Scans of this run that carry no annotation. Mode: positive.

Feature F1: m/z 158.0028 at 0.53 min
- 125.0026 | 1000,
- 106.9923 | 896,
- 97.0080 | 588,
- 78.9976 | 222,
- 111.9686 | 44,
- 158.0028 | 29

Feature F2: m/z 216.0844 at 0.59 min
- 198.0249 | 1000,
- 216.0853 | 284,
- 180.0138 | 208,
- 75.1004 | 142,
- 174.9729 | 127,
- 120.0479 | 71,
- 198.0742 | 52,
- 198.0531 | 41,
- 138.0550 | 35,
- 163.0205 | 29

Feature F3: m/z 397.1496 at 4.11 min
- 379.1415 | 1000,
- 333.1348 | 959,
- 315.1233 | 867,
- 397.1553 | 846,
- 361.1306 | 739,
- 362.1263 | 733,
- 380.1339 | 687,
- 287.1286 | 647,
- 227.1068 | 629,
- 273.1133 | 548

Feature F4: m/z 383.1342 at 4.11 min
- 365.1210 | 1000,
- 319.1190 | 899,
- 301.1076 | 841,
- 347.1134 | 800,
- 366.1628 | 777,
- 301.1436 | 706,
- 273.1128 | 705,
- 259.0958 | 673,
- 231.1009 | 667,
- 347.1506 | 641

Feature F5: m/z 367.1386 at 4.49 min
- 349.1312 | 1000,
- 303.1238 | 941,
- 367.1428 | 900,
- 321.1349 | 615,
- 215.1067 | 586,
- 257.1169 | 570,
- 331.1188 | 549,
- 243.1013 | 510,
- 335.1234 | 483,
- 285.1130 | 482

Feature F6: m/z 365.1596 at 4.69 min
- 347.1531 | 1000,
- 301.1443 | 938,
- 329.1400 | 694,
- 283.1331 | 617,
- 255.1383 | 595,
- 348.1817 | 572,
- 227.1068 | 534,
- 241.1223 | 534,
- 347.1145 | 533,
- 319.1562 | 524

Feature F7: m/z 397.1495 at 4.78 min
- 379.1368 | 1000,
- 333.1340 | 949,
- 315.1230 | 833,
- 361.1281 | 770,
- 287.1284 | 670,
- 380.1321 | 670,
- 227.1067 | 662,
- 273.1126 | 648,
- 362.1289 | 637,
- 245.1168 | 555

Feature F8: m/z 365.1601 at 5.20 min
- 365.1624 | 1000,
- 347.1508 | 794,
- 301.1438 | 780,
- 255.1381 | 533,
- 115.0756 | 519,
- 319.1546 | 518,
- 329.1388 | 503,
- 283.1331 | 433,
- 259.1334 | 399,
- 241.1218 | 393

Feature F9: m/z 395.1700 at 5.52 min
- 377.1606 | 1000,
- 331.1541 | 814,
- 313.1435 | 799,
- 359.1492 | 792,
- 285.1488 | 735,
- 395.1733 | 723,
- 271.1332 | 631,
- 378.1583 | 605,
- 349.1656 | 587,
- 360.1507 | 542

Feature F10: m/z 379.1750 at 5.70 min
- 379.1785 | 1000,
- 315.1597 | 927,
- 361.1665 | 878,
- 343.1549 | 713,
- 297.1488 | 600,
- 241.1225 | 574,
- 301.1445 | 561,
- 255.1380 | 550,
- 361.1281 | 543,
- 269.1541 | 518

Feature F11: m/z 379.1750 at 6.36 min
- 379.1749 | 1000,
- 361.1654 | 585,
- 315.1593 | 484,
- 343.1541 | 427,
- 301.1436 | 355,
- 333.1694 | 336,
- 255.1383 | 329,
- 273.1489 | 306,
- 269.1537 | 297,
- 297.1484 | 282

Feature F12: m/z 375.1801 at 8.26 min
- 375.1783 | 1000,
- 357.1685 | 351,
- 357.2060 | 309,
- 343.1359 | 292,
- 297.1483 | 273,
- 329.1745 | 242,
- 311.1645 | 236,
- 173.0965 | 226,
- 107.0859 | 212,
- 269.1541 | 209

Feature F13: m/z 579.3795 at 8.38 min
- 579.3821 | 1000,
- 461.3514 | 165,
- 214.1590 | 117,
- 229.1820 | 110,
- 105.0702 | 109,
- 503.3607 | 92,
- 119.0855 | 89,
- 95.0862 | 88,
- 121.1013 | 83,
- 161.0964 | 78

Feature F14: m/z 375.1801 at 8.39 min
- 375.1784 | 1000,
- 357.2069 | 334,
- 119.0859 | 326,
- 357.1686 | 325,
- 297.1487 | 278,
- 269.1536 | 240,
- 329.1742 | 233,
- 133.1012 | 231,
- 107.0858 | 229,
- 311.1647 | 213

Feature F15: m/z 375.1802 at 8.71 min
- 375.1784 | 1000,
- 357.2070 | 312,
- 357.1721 | 267,
- 343.1540 | 226,
- 255.1383 | 206,
- 311.2016 | 204,
- 297.1488 | 201,
- 135.0808 | 197,
- 133.1015 | 190,
- 329.1751 | 182

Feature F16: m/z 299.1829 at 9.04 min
- 299.1868 | 1000,
- 281.1538 | 175,
- 253.1590 | 137,
- 147.0802 | 128,
- 239.1438 | 108,
- 133.1016 | 107,
- 157.1012 | 107,
- 143.0855 | 100,
- 169.1009 | 96,
- 211.1123 | 95

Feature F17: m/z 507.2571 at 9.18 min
- 507.2621 | 1000,
- 348.2904 | 182,
- 107.0859 | 153,
- 366.2997 | 144,
- 147.1168 | 144,
- 109.0652 | 139,
- 105.0704 | 138,
- 95.0859 | 137,
- 119.0857 | 134,
- 93.0703 | 120

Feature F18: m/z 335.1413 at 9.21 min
- 317.1751 | 1000,
- 245.1537 | 872,
- 257.1533 | 790,
- 159.1169 | 778,
- 119.0858 | 739,
- 271.1698 | 733,
- 303.1596 | 707,
- 145.1009 | 685,
- 171.1163 | 674,
- 275.1646 | 659

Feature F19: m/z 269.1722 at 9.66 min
- 269.1749 | 1000,
- 161.0595 | 107,
- 95.0860 | 85,
- 209.1543 | 79,
- 209.1329 | 76,
- 81.0705 | 76,
- 109.1016 | 75,
- 107.0858 | 73,
- 227.1430 | 73,
- 251.2000 | 69

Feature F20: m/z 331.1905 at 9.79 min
- 331.1902 | 1000,
- 313.1801 | 526,
- 285.1850 | 432,
- 105.0340 | 395,
- 81.0704 | 349,
- 84.0814 | 324,
- 271.1694 | 318,
- 95.0861 | 277,
- 157.1013 | 250,
- 107.0862 | 244

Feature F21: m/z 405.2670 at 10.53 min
- 91.0548 | 1000,
- 119.0858 | 941,
- 121.1014 | 927,
- 328.0134 | 895,
- 109.1017 | 857,
- 145.1008 | 835,
- 129.0186 | 805,
- 81.0706 | 786,
- 107.0860 | 719,
- 157.1015 | 692

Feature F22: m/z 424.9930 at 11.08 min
- 424.9934 | 1000,
- 207.1377 | 99,
- 231.1381 | 97,
- 81.0704 | 92,
- 151.0751 | 88,
- 121.1013 | 78,
- 95.0859 | 76,
- 109.1017 | 76,
- 365.1946 | 65,
- 107.0858 | 63

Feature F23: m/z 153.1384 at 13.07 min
- 89.0025 | 1000,
- 117.9598 | 534,
- 98.0077 | 416,
- 153.1387 | 277,
- 135.9703 | 254,
- 101.0116 | 213,
- 112.0183 | 183,
- 140.9756 | 152,
- 100.0146 | 137,
- 111.9688 | 132

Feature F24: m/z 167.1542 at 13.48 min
- 84.9603 | 1000,
- 167.1543 | 265,
- 102.9707 | 239,
- 120.9811 | 133,
- 143.9969 | 58,
- 125.9863 | 31,
- 125.0710 | 24

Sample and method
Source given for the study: environmental samples
Acquired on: Q Exactive
Preparation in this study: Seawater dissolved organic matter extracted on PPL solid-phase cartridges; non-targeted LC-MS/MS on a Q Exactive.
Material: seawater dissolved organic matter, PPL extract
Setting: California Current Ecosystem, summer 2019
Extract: PPL solid-phase extraction
Study: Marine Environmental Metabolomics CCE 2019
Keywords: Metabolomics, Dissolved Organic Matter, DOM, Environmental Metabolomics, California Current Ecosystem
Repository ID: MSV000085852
